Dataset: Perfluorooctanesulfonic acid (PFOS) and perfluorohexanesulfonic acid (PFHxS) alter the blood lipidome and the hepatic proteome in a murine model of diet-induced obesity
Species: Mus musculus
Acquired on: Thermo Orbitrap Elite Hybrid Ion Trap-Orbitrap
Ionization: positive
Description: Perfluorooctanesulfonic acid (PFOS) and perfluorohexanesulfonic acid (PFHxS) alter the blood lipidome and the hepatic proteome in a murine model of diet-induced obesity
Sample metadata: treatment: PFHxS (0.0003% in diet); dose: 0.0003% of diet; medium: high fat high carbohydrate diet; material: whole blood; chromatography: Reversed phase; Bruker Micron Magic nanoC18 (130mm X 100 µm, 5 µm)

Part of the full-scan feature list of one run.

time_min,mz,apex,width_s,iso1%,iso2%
6.79,853.249,8.3e2,19,-,-
6.79,1150.325,8.1e2,14,-,-
6.79,1259.327,6.8e2,18,-,-
6.84,675.692,7.2e2,17,-,-
6.89,356.073,2.5e3,12,-,-
6.96,584.758,7.0e2,28,-,-
6.99,566.828,9.2e2,19,-,-
6.99,714.716,7.5e2,31,-,-
7.14,1074.307,3.3e3,7,-,-
7.14,1147.326,3.2e3,7,-,-
7.14,1039.269,2.9e3,7,-,-
7.14,1111.289,2.8e3,7,-,-
7.14,1146.326,2.6e3,11,-,-
7.14,1114.288,1.9e3,9,68,-
7.14,1223.346,1.7e3,14,-,-
7.14,999.290,1.2e3,13,-,-
7.14,1076.306,1.1e3,22,-,-
7.14,1259.326,9.1e2,21,-,-
7.14,925.271,8.1e2,37,-,-
7.14,818.213,7.7e2,9,-,-
7.14,1041.269,7.5e2,28,-,-
7.23,430.888,1.4e4,21,-,-
7.23,432.885,1.2e4,19,8,39
7.23,428.891,5.9e3,28,-,-
7.23,452.870,2.6e3,7,-,-
7.23,454.867,2.1e3,12,-,-
7.23,450.873,1.4e3,12,-,-
7.23,456.864,9.3e2,19,-,-
7.43,836.219,6.9e2,24,-,-
7.43,1115.288,6.6e2,20,-,-
7.45,436.879,1.2e3,34,-,-
7.50,1147.327,2.0e3,16,-,-
7.50,924.270,9.1e2,12,-,-
7.50,998.289,8.8e2,18,-,-
7.50,965.251,8.2e2,33,-,-
7.54,374.102,9.7e2,43,-,-
7.60,436.870,7.5e2,16,-,-
7.62,702.803,1.4e3,13,-,-
7.62,832.821,9.2e2,15,-,-
7.62,714.776,9.0e2,27,-,-
